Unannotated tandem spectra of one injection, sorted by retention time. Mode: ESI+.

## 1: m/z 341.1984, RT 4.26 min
341.1984 : 100; 339.1819 : 23; 197.1093 : 4; 159.0957 : 4; 149.0702 : 8; 145.0758 : 9; 121.0729 : 5; 119.0566 : 6; 109.0706 : 7; 105.0385 : 4

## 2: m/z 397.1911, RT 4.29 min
397.1907 : 100; 355.1786 : 9; 341.2006 : 7; 339.1804 : 10; 338.1703 : 17; 337.1669 : 61; 323.1538 : 8; 256.0903 : 9; 167.0479 : 15; 93.0356 : 6

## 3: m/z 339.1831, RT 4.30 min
339.1820 : 100; 199.1273 : 32; 157.0765 : 43; 155.0610 : 27; 147.0909 : 25; 145.0768 : 24; 119.0574 : 33; 109.0348 : 27; 107.0549 : 27; 105.0374 : 24

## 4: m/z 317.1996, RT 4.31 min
161.0713 : 66; 159.0926 : 88; 145.0754 : 100; 133.0735 : 79; 131.0581 : 56; 121.0719 : 58; 119.0559 : 76; 107.0550 : 58; 105.0388 : 89; 93.0366 : 62

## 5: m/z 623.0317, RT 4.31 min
623.0313 : 100; 558.0154 : 26; 540.0045 : 81; 477.9849 : 32; 475.9890 : 16; 455.9835 : 15; 415.9654 : 11; 413.9713 : 11; 393.9637 : 15; 331.9423 : 9

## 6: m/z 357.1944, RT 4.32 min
357.1946 : 100; 355.2163 : 20; 355.1785 : 46; 325.1709 : 6; 295.1583 : 5; 173.0713 : 5; 169.0774 : 6; 157.0798 : 9; 143.0594 : 7; 105.0381 : 5

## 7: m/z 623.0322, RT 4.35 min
623.0314 : 100; 558.0159 : 27; 541.0079 : 12; 540.0039 : 85; 477.9856 : 33; 475.9896 : 19; 455.9830 : 15; 413.9697 : 12; 393.9622 : 17; 331.9431 : 11

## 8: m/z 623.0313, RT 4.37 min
623.0320 : 100; 558.0150 : 27; 541.0061 : 9; 540.0031 : 81; 477.9850 : 28; 475.9897 : 19; 455.9830 : 16; 415.9659 : 10; 413.9695 : 11; 393.9638 : 18

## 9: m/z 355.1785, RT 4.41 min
355.1790 : 100; 223.1338 : 6; 187.0506 : 8; 173.1101 : 9; 159.0910 : 7; 151.0498 : 6; 147.0966 : 5; 145.0773 : 5; 133.0727 : 7; 131.0567 : 6

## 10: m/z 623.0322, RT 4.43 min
623.0320 : 100; 558.0151 : 25; 540.0042 : 78; 477.9848 : 29; 475.9904 : 19; 455.9841 : 16; 415.9678 : 12; 413.9716 : 11; 393.9625 : 15; 331.9445 : 10

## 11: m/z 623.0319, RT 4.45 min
623.0316 : 100; 558.0148 : 24; 541.0072 : 10; 540.0035 : 79; 477.9857 : 31; 475.9897 : 16; 455.9835 : 14; 415.9648 : 12; 413.9714 : 11; 393.9628 : 19

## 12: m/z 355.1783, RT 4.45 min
355.1782 : 100; 327.1773 : 5; 297.1716 : 3; 255.1164 : 3; 187.0553 : 4; 175.0899 : 2; 173.0755 : 3; 158.0834 : 3; 135.0492 : 3; 81.0365 : 5

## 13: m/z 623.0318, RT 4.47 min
623.0313 : 100; 558.0143 : 31; 540.0043 : 91; 477.9853 : 38; 475.9889 : 22; 455.9826 : 18; 415.9669 : 12; 413.9710 : 12; 393.9635 : 21; 331.9428 : 11

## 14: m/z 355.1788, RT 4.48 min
355.1785 : 100; 353.1659 : 9; 339.1805 : 8; 313.1934 : 7; 255.1218 : 9; 229.1059 : 7; 160.0952 : 7; 147.0553 : 7; 119.0570 : 9; 107.0385 : 7

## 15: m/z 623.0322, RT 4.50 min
623.0314 : 100; 558.0144 : 23; 540.0032 : 79; 477.9845 : 29; 475.9885 : 15; 455.9825 : 15; 415.9665 : 10; 413.9705 : 12; 393.9629 : 16; 331.9426 : 9

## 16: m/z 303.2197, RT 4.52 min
159.0928 : 82; 157.0767 : 60; 147.0905 : 52; 145.0756 : 100; 143.0591 : 58; 133.0733 : 66; 131.0580 : 53; 119.0562 : 81; 107.0543 : 76; 105.0381 : 87

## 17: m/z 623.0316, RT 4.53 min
623.0319 : 100; 558.0159 : 27; 541.0072 : 9; 540.0047 : 78; 477.9843 : 33; 475.9901 : 15; 455.9822 : 16; 415.9673 : 9; 413.9703 : 9; 393.9635 : 18

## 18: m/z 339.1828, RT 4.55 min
339.1808 : 100; 337.1677 : 23; 169.0772 : 11; 149.0702 : 11; 147.0890 : 11; 145.0247 : 12; 119.0560 : 18; 117.0399 : 13; 107.0561 : 12; 105.0372 : 17

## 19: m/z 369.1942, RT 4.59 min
369.1949 : 100; 341.1594 : 1; 338.1712 : 1; 337.1688 : 1; 169.0753 : 1; 151.0847 : 1; 149.0701 : 1; 147.0892 : 1; 145.0778 : 1; 131.0584 : 1

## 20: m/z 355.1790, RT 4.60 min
355.1782 : 100; 353.1609 : 11; 177.0690 : 14; 163.0515 : 8; 159.0934 : 7; 159.0520 : 12; 157.0771 : 12; 145.0739 : 11; 119.0548 : 13; 105.0381 : 12

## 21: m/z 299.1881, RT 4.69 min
280.2492 : 81; 175.0889 : 78; 171.0939 : 70; 159.0931 : 74; 157.0770 : 73; 145.0753 : 100; 143.0594 : 89; 133.0742 : 75; 119.0567 : 73; 105.0386 : 76

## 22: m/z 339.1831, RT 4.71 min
339.1835 : 100; 337.1676 : 7; 173.1074 : 4; 173.0746 : 5; 161.0717 : 6; 135.0891 : 5; 121.0701 : 6; 119.0559 : 4; 117.0415 : 5; 95.0525 : 7

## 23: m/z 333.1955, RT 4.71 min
205.1026 : 9; 203.0870 : 30; 191.0849 : 9; 189.0698 : 10; 177.0691 : 12; 166.0708 : 9; 165.0674 : 100; 149.0710 : 15; 137.0689 : 10; 107.0545 : 8

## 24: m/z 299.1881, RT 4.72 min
157.0769 : 74; 149.0711 : 63; 145.0745 : 100; 143.0591 : 60; 133.0736 : 80; 131.0579 : 69; 121.0721 : 60; 119.0566 : 100; 107.0537 : 71; 105.0389 : 70

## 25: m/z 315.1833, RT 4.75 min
177.0692 : 100; 163.0511 : 66; 159.0925 : 70; 157.0768 : 73; 145.0743 : 100; 133.0733 : 81; 119.0567 : 98; 107.0547 : 72; 105.0383 : 79; 93.0369 : 71

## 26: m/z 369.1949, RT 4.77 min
369.1947 : 100; 341.1667 : 2; 339.1450 : 1; 319.1498 : 1; 165.0668 : 2; 163.0535 : 1; 149.0728 : 1; 135.0895 : 1; 121.0733 : 1; 119.0571 : 2

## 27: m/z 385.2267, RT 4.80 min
385.2238 : 24; 383.2115 : 100; 325.2026 : 31; 159.0926 : 21; 157.0773 : 23; 147.0917 : 21; 145.0749 : 28; 133.0739 : 21; 121.0720 : 22; 107.0543 : 31

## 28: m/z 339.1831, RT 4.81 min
339.1823 : 100; 325.2052 : 6; 175.0883 : 5; 161.0689 : 6; 157.0769 : 6; 131.0565 : 5; 121.0722 : 6; 109.0332 : 6; 107.0535 : 5; 105.0383 : 5

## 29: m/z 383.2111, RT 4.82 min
383.2110 : 100; 358.1983 : 17; 340.1867 : 95; 339.1822 : 62; 325.2015 : 15; 323.1852 : 23; 161.0726 : 17; 133.0738 : 15; 121.0713 : 17; 107.0538 : 23

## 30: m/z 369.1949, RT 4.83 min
369.1959 : 100; 293.0906 : 4; 185.0750 : 4; 169.0798 : 6; 159.0928 : 6; 157.0770 : 5; 145.0749 : 4; 133.0723 : 4; 119.0548 : 4; 107.0555 : 4

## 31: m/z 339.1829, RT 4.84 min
339.1825 : 100; 169.0785 : 1; 159.0946 : 1; 149.0691 : 1; 147.0538 : 1; 133.0725 : 1; 131.0598 : 1; 121.0730 : 1; 119.0569 : 2; 79.0188 : 1

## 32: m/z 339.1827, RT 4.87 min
339.1828 : 100; 161.1077 : 2; 161.0724 : 1; 145.0755 : 2; 117.0398 : 1; 105.0382 : 3; 95.0532 : 2; 93.0352 : 1; 81.0354 : 1; 79.0189 : 1

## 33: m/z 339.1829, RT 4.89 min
339.1835 : 100; 337.2322 : 3; 161.0705 : 3; 145.0748 : 4; 133.0750 : 4; 131.0598 : 3; 123.0492 : 3; 121.0733 : 3; 109.0718 : 4; 105.0407 : 3

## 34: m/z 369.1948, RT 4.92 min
369.1962 : 100; 341.1689 : 3; 201.0317 : 8; 165.0680 : 4; 157.0809 : 4; 147.0901 : 6; 133.0742 : 4; 119.0559 : 4; 105.0384 : 4; 93.0362 : 5

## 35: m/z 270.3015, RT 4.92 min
270.3008 : 100; 187.2036 : 3; 186.2002 : 30; 184.1842 : 3; 173.1087 : 4; 157.0771 : 3; 121.0734 : 3; 119.0552 : 4; 105.0383 : 4; 102.0959 : 3

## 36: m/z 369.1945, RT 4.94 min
369.1948 : 100; 359.1736 : 1; 345.1719 : 1; 228.9975 : 1; 183.0934 : 1; 175.0905 : 1; 151.0857 : 2; 145.0747 : 2; 137.0313 : 2; 124.0594 : 1

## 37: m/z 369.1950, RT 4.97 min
369.1957 : 100; 247.9182 : 2; 220.9518 : 2; 185.1098 : 2; 174.1137 : 2; 161.0705 : 2; 157.0816 : 3; 147.0909 : 2; 105.0390 : 2; 95.0550 : 2

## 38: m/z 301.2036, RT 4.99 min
159.0927 : 99; 157.0766 : 84; 145.0752 : 100; 143.0598 : 80; 131.0580 : 75; 121.0722 : 75; 119.0557 : 98; 107.0550 : 85; 105.0387 : 95; 93.0368 : 80

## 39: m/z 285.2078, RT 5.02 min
285.2074 : 100; 159.0926 : 69; 145.0750 : 83; 133.0735 : 71; 131.0576 : 62; 121.0726 : 56; 119.0566 : 60; 107.0544 : 52; 105.0383 : 89; 95.0165 : 62

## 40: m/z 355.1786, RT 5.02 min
355.1776 : 100; 353.1626 : 1; 225.0559 : 2; 187.0477 : 2; 171.0933 : 2; 163.0502 : 1; 135.0938 : 2; 129.0435 : 1; 121.0719 : 3; 105.0385 : 1

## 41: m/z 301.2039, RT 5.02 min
161.0723 : 53; 159.0922 : 77; 157.0758 : 68; 145.0754 : 100; 133.0741 : 57; 131.0576 : 56; 119.0566 : 84; 107.0541 : 56; 105.0382 : 95; 81.0349 : 54

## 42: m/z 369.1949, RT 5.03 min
369.1953 : 100; 333.1658 : 5; 180.0737 : 7; 175.0906 : 6; 173.1081 : 5; 143.0593 : 5; 137.0285 : 5; 135.0895 : 6; 119.0557 : 4; 105.0384 : 8

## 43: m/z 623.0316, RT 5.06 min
623.0314 : 100; 558.0149 : 27; 540.0041 : 83; 477.9846 : 33; 475.9902 : 17; 455.9813 : 13; 415.9669 : 13; 413.9716 : 10; 393.9644 : 13; 331.9435 : 8

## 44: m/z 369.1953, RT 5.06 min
369.1947 : 100; 253.1824 : 7; 247.9167 : 9; 175.1250 : 11; 159.0942 : 13; 151.0874 : 7; 112.9584 : 7; 105.0377 : 13; 91.0199 : 7; 81.0344 : 10

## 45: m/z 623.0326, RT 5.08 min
623.0314 : 100; 558.0156 : 30; 541.0082 : 11; 540.0035 : 80; 477.9854 : 31; 475.9901 : 19; 455.9823 : 16; 415.9655 : 11; 413.9694 : 11; 393.9636 : 15

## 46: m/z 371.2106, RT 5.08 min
371.2100 : 100; 369.1939 : 7; 311.1890 : 1; 145.0743 : 2; 121.0706 : 1; 119.0565 : 2; 107.0549 : 1; 105.0384 : 1; 95.0515 : 1; 84.9953 : 1

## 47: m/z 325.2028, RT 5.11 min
325.2017 : 100; 157.0772 : 9; 156.0688 : 8; 155.0637 : 9; 147.0903 : 7; 131.0579 : 9; 119.0549 : 17; 109.0708 : 9; 107.0557 : 9; 105.0374 : 11

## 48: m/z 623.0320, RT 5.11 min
623.0323 : 100; 558.0143 : 25; 541.0049 : 9; 540.0046 : 84; 477.9857 : 31; 475.9885 : 15; 455.9823 : 16; 415.9652 : 11; 393.9642 : 18; 331.9436 : 9

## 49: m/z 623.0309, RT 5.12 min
623.0314 : 100; 558.0156 : 29; 540.0040 : 93; 477.9857 : 32; 475.9910 : 22; 455.9837 : 17; 415.9662 : 13; 413.9709 : 14; 393.9621 : 22; 331.9431 : 11

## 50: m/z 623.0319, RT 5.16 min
623.0314 : 100; 558.0150 : 25; 540.0039 : 83; 477.9854 : 31; 475.9899 : 19; 455.9824 : 16; 415.9669 : 12; 413.9694 : 11; 393.9632 : 17; 331.9435 : 8

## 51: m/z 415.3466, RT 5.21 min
415.3457 : 9; 398.3235 : 14; 397.3348 : 11; 380.3089 : 9; 361.3145 : 9; 353.2024 : 8; 133.0691 : 12; 116.0401 : 38; 115.0569 : 100; 70.0272 : 22

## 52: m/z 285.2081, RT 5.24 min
285.2053 : 47; 159.0927 : 86; 157.0768 : 62; 145.0747 : 83; 135.0527 : 49; 133.0737 : 86; 119.0566 : 74; 107.0546 : 90; 105.0389 : 100; 93.0368 : 63

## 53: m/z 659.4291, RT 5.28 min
357.1913 : 22; 355.2116 : 12; 355.1776 : 18; 343.2124 : 22; 342.2015 : 25; 341.1984 : 100; 340.1882 : 10; 339.1847 : 27; 328.2238 : 30; 327.2183 : 100

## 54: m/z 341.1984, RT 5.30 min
341.1977 : 100; 339.1828 : 29; 159.0907 : 10; 157.0752 : 17; 149.0697 : 8; 145.0753 : 9; 133.0740 : 12; 131.0612 : 12; 121.0719 : 12; 107.0545 : 13

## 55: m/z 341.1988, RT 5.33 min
341.1972 : 100; 339.1801 : 54; 161.0697 : 12; 159.0902 : 11; 145.0752 : 11; 131.0582 : 19; 121.0722 : 12; 119.0569 : 19; 105.0379 : 11; 93.0370 : 16

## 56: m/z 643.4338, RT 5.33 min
640.5515 : 6; 520.5050 : 13; 502.4949 : 10; 343.2144 : 8; 341.1984 : 18; 339.1816 : 12; 328.2209 : 22; 327.2183 : 100; 325.2023 : 10; 264.2539 : 11

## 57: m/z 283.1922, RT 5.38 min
225.1455 : 52; 183.0962 : 66; 169.0789 : 74; 159.0915 : 70; 157.0769 : 68; 145.0751 : 75; 133.0737 : 47; 131.0577 : 62; 119.0562 : 100; 105.0380 : 84

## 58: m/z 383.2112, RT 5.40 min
383.2105 : 100; 341.1830 : 14; 339.1801 : 16; 325.2019 : 21; 323.1866 : 12; 321.1695 : 45; 181.9695 : 14; 159.0561 : 9; 133.0366 : 14; 109.0732 : 10

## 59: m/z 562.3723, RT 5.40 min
562.3726 : 100; 133.0786 : 1; 132.0745 : 18; 105.0793 : 3; 104.0756 : 53; 86.0619 : 1; 72.9915 : 1

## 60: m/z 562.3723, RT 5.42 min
562.3718 : 100; 252.1277 : 1; 133.0772 : 2; 132.0746 : 23; 105.0794 : 3; 104.0754 : 67; 86.0621 : 1

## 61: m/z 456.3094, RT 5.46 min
454.2888 : 43; 333.2855 : 32; 332.2839 : 100; 276.2175 : 10; 264.2185 : 11; 208.1505 : 21; 196.1496 : 28; 168.0456 : 32; 123.0874 : 10; 95.0527 : 18

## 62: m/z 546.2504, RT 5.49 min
546.2517 : 100; 515.2258 : 2; 514.2188 : 1; 487.2922 : 1; 450.2041 : 2; 448.2107 : 4; 403.1484 : 1; 359.1765 : 1; 304.1745 : 1; 257.0635 : 1

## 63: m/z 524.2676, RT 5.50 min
522.2413 : 28; 462.2144 : 23; 428.2262 : 42; 427.2276 : 24; 426.2278 : 100; 300.1797 : 18; 299.1849 : 11; 298.1809 : 45; 262.1997 : 16; 99.0116 : 61

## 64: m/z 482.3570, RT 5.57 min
482.3561 : 55; 359.1813 : 20; 341.1680 : 14; 189.0826 : 27; 184.0518 : 82; 180.0765 : 15; 124.9711 : 23; 105.0785 : 7; 104.0758 : 100; 86.0623 : 12

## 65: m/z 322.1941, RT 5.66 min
322.1944 : 18; 198.0891 : 6; 190.0843 : 5; 189.0826 : 100; 180.0764 : 81; 171.0705 : 27; 161.0484 : 5; 145.0753 : 6; 133.0745 : 4; 121.0730 : 5

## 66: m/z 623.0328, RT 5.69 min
623.0316 : 100; 558.0153 : 24; 540.0046 : 79; 477.9857 : 32; 475.9901 : 14; 455.9813 : 13; 413.9701 : 10; 393.9639 : 14; 331.9435 : 10; 325.2035 : 29

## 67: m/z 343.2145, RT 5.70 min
343.2160 : 78; 341.1989 : 67; 285.2090 : 75; 177.1432 : 77; 145.0752 : 66; 133.0738 : 92; 121.0719 : 67; 119.0563 : 100; 107.0551 : 65; 105.0382 : 71

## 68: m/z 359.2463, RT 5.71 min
359.2467 : 100; 357.2289 : 2; 357.1882 : 2; 342.1699 : 3; 341.1690 : 26; 327.2198 : 2; 247.0456 : 2; 167.0154 : 2; 159.0937 : 2; 119.0568 : 2

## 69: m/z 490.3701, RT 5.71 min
490.3703 : 100; 359.1809 : 1; 341.1659 : 1; 313.2580 : 1; 252.1286 : 1; 133.0771 : 1; 132.0742 : 19; 105.0790 : 4; 104.0754 : 61; 86.0616 : 2

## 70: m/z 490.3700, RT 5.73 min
490.3692 : 100; 432.2458 : 2; 359.1794 : 3; 341.1638 : 2; 133.0771 : 3; 132.0737 : 24; 112.0834 : 1; 105.0786 : 6; 104.0754 : 78; 72.9909 : 1

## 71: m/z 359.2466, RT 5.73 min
359.2464 : 100; 357.2283 : 23; 357.1959 : 12; 341.1698 : 19; 281.1728 : 9; 159.0928 : 12; 147.0904 : 12; 143.0583 : 8; 133.0745 : 10; 105.0396 : 9

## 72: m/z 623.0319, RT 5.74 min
623.0319 : 100; 558.0153 : 27; 540.0042 : 86; 477.9844 : 33; 475.9893 : 19; 455.9844 : 18; 415.9658 : 12; 393.9631 : 19; 331.9430 : 10; 325.2021 : 11

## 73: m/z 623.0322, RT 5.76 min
623.0321 : 100; 558.0148 : 30; 541.0072 : 9; 540.0040 : 86; 477.9864 : 33; 475.9901 : 20; 455.9817 : 19; 415.9675 : 11; 413.9712 : 14; 393.9631 : 19

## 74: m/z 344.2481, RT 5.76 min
344.2474 : 100; 285.2071 : 24; 149.0697 : 26; 147.0913 : 26; 145.0746 : 26; 143.0579 : 23; 121.0715 : 24; 119.0558 : 28; 105.0396 : 25; 93.0375 : 24

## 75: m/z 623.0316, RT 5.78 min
623.0319 : 100; 558.0155 : 27; 540.0054 : 77; 477.9861 : 28; 475.9907 : 19; 455.9821 : 13; 393.9636 : 20; 331.9435 : 11; 252.9723 : 12; 154.9861 : 16

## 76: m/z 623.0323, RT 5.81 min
623.0319 : 100; 558.0150 : 29; 541.0084 : 12; 540.0033 : 84; 477.9850 : 35; 475.9898 : 19; 455.9829 : 19; 413.9726 : 12; 393.9632 : 19; 154.9859 : 11

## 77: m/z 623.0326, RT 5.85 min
623.0316 : 100; 558.0150 : 28; 540.0035 : 78; 477.9853 : 33; 475.9886 : 17; 455.9825 : 15; 415.9639 : 12; 413.9694 : 9; 393.9630 : 16; 325.2032 : 12

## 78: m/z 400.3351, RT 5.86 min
400.3340 : 100; 341.2573 : 20; 283.2503 : 6; 239.2188 : 9; 157.0755 : 7; 145.0773 : 6; 144.0761 : 17; 107.0550 : 6; 95.0528 : 9; 84.9942 : 96

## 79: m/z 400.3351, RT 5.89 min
400.3352 : 73; 342.2613 : 4; 341.2585 : 18; 239.2195 : 9; 159.0939 : 2; 145.0780 : 3; 144.0756 : 14; 109.0706 : 2; 85.9969 : 3; 84.9937 : 100

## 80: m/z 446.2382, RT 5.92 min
446.2379 : 100; 444.2158 : 1; 411.2605 : 1; 410.2602 : 7; 359.1834 : 1; 341.1650 : 1; 161.0721 : 1; 116.0421 : 1; 115.0563 : 3; 70.0275 : 1

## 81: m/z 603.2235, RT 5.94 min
603.2230 : 100; 543.1944 : 12; 529.1791 : 14; 528.2065 : 40; 527.2029 : 88; 520.2079 : 12; 500.2114 : 29; 499.2082 : 87; 498.2032 : 69; 497.1941 : 13

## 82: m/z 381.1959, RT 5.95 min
381.1980 : 100; 339.1825 : 29; 321.1770 : 6; 264.2537 : 6; 203.1231 : 6; 121.0725 : 12; 119.0572 : 6; 95.0534 : 6; 93.0359 : 8; 81.0344 : 6

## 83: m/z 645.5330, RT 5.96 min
521.5082 : 33; 520.5067 : 100; 503.4958 : 32; 502.4962 : 93; 500.4796 : 30; 341.1971 : 42; 327.2191 : 40; 325.2034 : 38; 280.2500 : 40; 264.2548 : 69

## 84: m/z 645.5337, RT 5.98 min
521.5104 : 35; 520.5053 : 100; 518.4896 : 23; 503.4986 : 36; 502.4952 : 82; 341.1971 : 36; 327.2191 : 49; 325.2041 : 34; 280.2503 : 44; 264.2537 : 78

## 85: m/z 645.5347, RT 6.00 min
521.5101 : 33; 520.5064 : 97; 518.4882 : 21; 503.4979 : 36; 502.4954 : 100; 500.4789 : 25; 327.2193 : 47; 325.2023 : 53; 280.2501 : 33; 264.2542 : 80

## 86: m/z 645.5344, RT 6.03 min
521.5109 : 39; 520.5048 : 100; 518.4907 : 19; 503.5013 : 40; 502.4952 : 90; 500.4801 : 22; 327.2155 : 33; 325.2019 : 16; 280.2497 : 22; 264.2545 : 80

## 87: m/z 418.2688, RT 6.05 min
418.2679 : 100; 403.2436 : 4; 355.2718 : 10; 354.2676 : 46; 287.2085 : 2; 286.2011 : 3; 219.1403 : 4; 218.1335 : 17; 150.0647 : 6; 136.0464 : 2

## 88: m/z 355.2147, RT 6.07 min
355.2141 : 100; 353.2016 : 7; 353.1631 : 3; 310.2969 : 3; 247.0349 : 4; 230.1285 : 3; 167.0573 : 3; 166.0522 : 3; 165.0471 : 2; 95.0505 : 3

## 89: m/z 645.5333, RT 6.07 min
521.5081 : 38; 520.5047 : 100; 518.4889 : 20; 503.4982 : 34; 502.4949 : 97; 500.4787 : 20; 327.2188 : 25; 280.2500 : 29; 265.2587 : 21; 264.2540 : 75

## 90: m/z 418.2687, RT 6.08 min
418.2684 : 100; 403.2412 : 6; 355.2701 : 13; 354.2675 : 54; 286.2023 : 5; 219.1379 : 6; 218.1331 : 30; 212.0520 : 3; 150.0649 : 7; 136.0468 : 3

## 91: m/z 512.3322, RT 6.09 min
425.2965 : 32; 407.2850 : 20; 327.3143 : 49; 185.9951 : 14; 172.9979 : 47; 154.9858 : 71; 106.0188 : 30; 98.9518 : 100; 88.0055 : 46; 85.0672 : 23

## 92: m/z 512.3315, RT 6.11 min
425.2934 : 26; 402.2548 : 29; 327.3148 : 35; 185.9942 : 21; 172.9980 : 49; 154.9857 : 95; 106.0186 : 37; 98.9517 : 100; 88.0052 : 48; 85.0665 : 28

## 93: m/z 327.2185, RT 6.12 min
327.2195 : 100; 159.0935 : 10; 147.0911 : 13; 145.0748 : 11; 121.0734 : 9; 119.0560 : 12; 109.0701 : 9; 107.0538 : 15; 105.0380 : 11; 93.0366 : 9

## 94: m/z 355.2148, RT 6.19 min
355.2142 : 100; 353.1961 : 8; 173.1168 : 4; 157.0735 : 5; 149.1091 : 4; 135.0874 : 4; 133.0750 : 4; 119.0589 : 6; 107.0539 : 4; 105.0381 : 4

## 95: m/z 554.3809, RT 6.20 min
521.3793 : 12; 520.3726 : 43; 259.0942 : 9; 258.0952 : 100; 240.0828 : 45; 184.0526 : 25; 181.0049 : 19; 124.9725 : 12; 104.0757 : 34; 86.0611 : 8

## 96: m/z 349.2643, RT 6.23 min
349.2644 : 32; 331.2501 : 4; 293.1984 : 16; 193.1384 : 4; 180.1243 : 11; 179.1208 : 100; 159.0919 : 3; 123.0516 : 24; 119.0568 : 3; 109.0349 : 6

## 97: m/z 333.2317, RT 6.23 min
227.1617 : 87; 171.0942 : 50; 159.0929 : 58; 157.0771 : 57; 147.0914 : 100; 145.0748 : 67; 133.0747 : 60; 121.0724 : 53; 119.0565 : 70; 107.0544 : 64

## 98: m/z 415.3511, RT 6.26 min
397.3371 : 69; 393.1892 : 42; 389.1893 : 47; 379.3285 : 42; 375.1761 : 45; 371.1794 : 51; 357.1659 : 86; 355.2140 : 100; 339.1530 : 52; 185.1101 : 44

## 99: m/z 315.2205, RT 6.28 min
227.1620 : 88; 185.1109 : 42; 173.1091 : 52; 171.0939 : 57; 159.0922 : 72; 157.0768 : 50; 145.0752 : 100; 133.0740 : 71; 119.0564 : 63; 107.0543 : 48

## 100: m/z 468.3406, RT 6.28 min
466.3249 : 8; 448.3126 : 6; 407.1608 : 4; 392.2825 : 7; 313.3185 : 5; 312.3148 : 25; 295.3062 : 21; 294.3027 : 100; 154.9861 : 9; 98.9526 : 5

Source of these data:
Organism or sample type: Lobophytum sp.
Acquired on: maXis
Material: soft coral extract
Project: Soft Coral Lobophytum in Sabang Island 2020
